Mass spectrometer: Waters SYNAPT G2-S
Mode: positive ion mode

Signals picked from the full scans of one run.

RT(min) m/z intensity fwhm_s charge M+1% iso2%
7.89 181.073 4.9e2 48 - - -
7.89 137.965 3.7e2 87 - - -
7.89 345.204 2.4e2 48 - - -
7.89 138.971 2.4e2 21 - - -
7.89 125.963 1.9e2 63 - - -
7.96 259.167 2.3e3 16 1 21 -
7.96 138.979 3.3e2 76 - - -
7.96 187.147 3.0e2 48 - - -
8.02 329.209 1.3e3 28 - - -
8.02 220.114 3.8e2 28 - - -
8.02 142.984 3.7e2 63 - - -
8.02 331.211 3.0e2 33 - - -
8.02 135.970 2.8e2 87 - - -
8.10 285.203 1.9e3 15 - - -
8.10 140.995 7.6e2 77 - - -
8.10 112.967 5.2e2 44 - - -
8.10 182.962 3.6e2 96 - - -
8.10 207.112 2.2e2 31 - - -
8.16 307.189 1.3e3 16 - - -
8.16 471.233 1.2e3 16 - - -
8.16 337.236 1.2e3 16 1 28 -
8.16 105.034 6.1e2 23 - - -
8.16 101.958 2.8e2 56 - - -
8.16 251.127 2.2e2 40 - - -
8.16 108.961 1.8e2 33 - - -
8.21 186.186 5.9e2 28 - - -
8.21 119.957 3.3e2 68 - - -
8.21 218.108 1.9e2 72 - - -
8.21 142.991 1.7e2 20 - - -
8.29 375.214 1.8e3 16 - - -
8.29 367.244 1.4e3 16 - - -
8.29 133.064 1.3e3 132 - - -
8.29 102.955 8.7e2 120 - - -
8.29 167.987 4.9e2 81 - - -
8.29 104.955 2.4e2 72 - - -
8.29 116.963 2.0e2 56 - - -
8.29 167.056 1.8e2 39 - - -
8.35 257.226 2.1e3 13 - - -
8.35 249.183 8.1e2 48 - - -
8.35 436.342 6.6e2 48 - - -
8.35 161.134 6.2e2 20 - - -
8.35 138.972 4.7e2 51 - - -
8.35 138.981 3.2e2 76 - - -
8.35 325.199 2.7e2 31 - - -
8.43 286.310 2.3e3 12 - - -
8.43 117.960 1.5e3 132 1 16 -
8.43 100.510 1.1e3 56 - - -
8.43 213.110 3.9e2 64 - - -
8.43 195.087 2.3e2 52 - - -
8.43 257.133 2.1e2 39 - - -
8.49 237.148 2.2e3 21 - - -
8.49 329.205 3.0e2 28 - - -
8.49 120.081 2.8e2 36 - - -
8.49 101.509 2.4e2 64 - - -
8.56 126.960 1.4e3 87 - - -
8.56 243.884 1.4e3 104 - - -
8.56 219.174 4.1e2 68 - - -
8.56 245.098 3.2e2 40 - - -
8.56 241.887 1.6e2 44 - - -
8.62 215.889 9.0e2 104 - - -
8.62 143.960 9.0e2 68 - - -
8.62 263.199 8.4e2 28 - - -
8.62 245.880 7.6e2 84 - - -
8.62 379.245 2.3e2 20 - - -
8.62 176.119 2.2e2 48 - - -
8.62 357.149 1.7e2 23 - - -
8.68 282.278 2.4e3 12 - - -
8.68 360.361 1.5e3 12 - - -
8.68 337.106 6.0e2 25 - - -
8.68 383.308 5.7e2 25 - - -
8.68 133.975 4.5e2 89 - - -
8.68 441.225 3.3e2 31 - - -
8.68 333.149 3.3e2 31 - - -
8.76 124.965 3.0e3 104 - - -
8.76 335.219 1.3e3 20 - - -
8.76 117.960 1.1e3 49 - - -
8.76 105.034 7.2e2 20 - - -
8.76 143.981 6.0e2 92 - - -
8.76 217.885 5.3e2 92 - - -
8.76 293.208 5.0e2 84 - - -
8.76 145.954 4.7e2 80 - - -
8.76 174.090 4.6e2 117 - - -
8.76 289.125 3.8e2 32 - - -
8.76 311.124 2.7e2 28 - - -
8.76 397.323 2.2e2 41 - - -
8.76 161.096 2.1e2 28 - - -
8.82 473.307 8.7e2 28 - - -
8.82 329.209 8.1e2 16 - - -
8.82 185.116 6.1e2 56 - - -
8.82 317.209 6.0e2 20 - - -
8.82 100.014 3.0e2 51 - - -
8.82 141.936 2.6e2 28 - - -
8.90 277.213 1.0e3 20 - - -
8.90 213.110 4.5e2 16 - - -
8.90 230.140 4.3e2 32 - - -
8.90 116.972 4.3e2 120 - - -
8.90 279.192 4.1e2 33 - - -
8.90 277.217 2.3e2 44 - - -
8.90 293.175 2.1e2 36 - - -
8.90 331.206 2.0e2 40 - - -
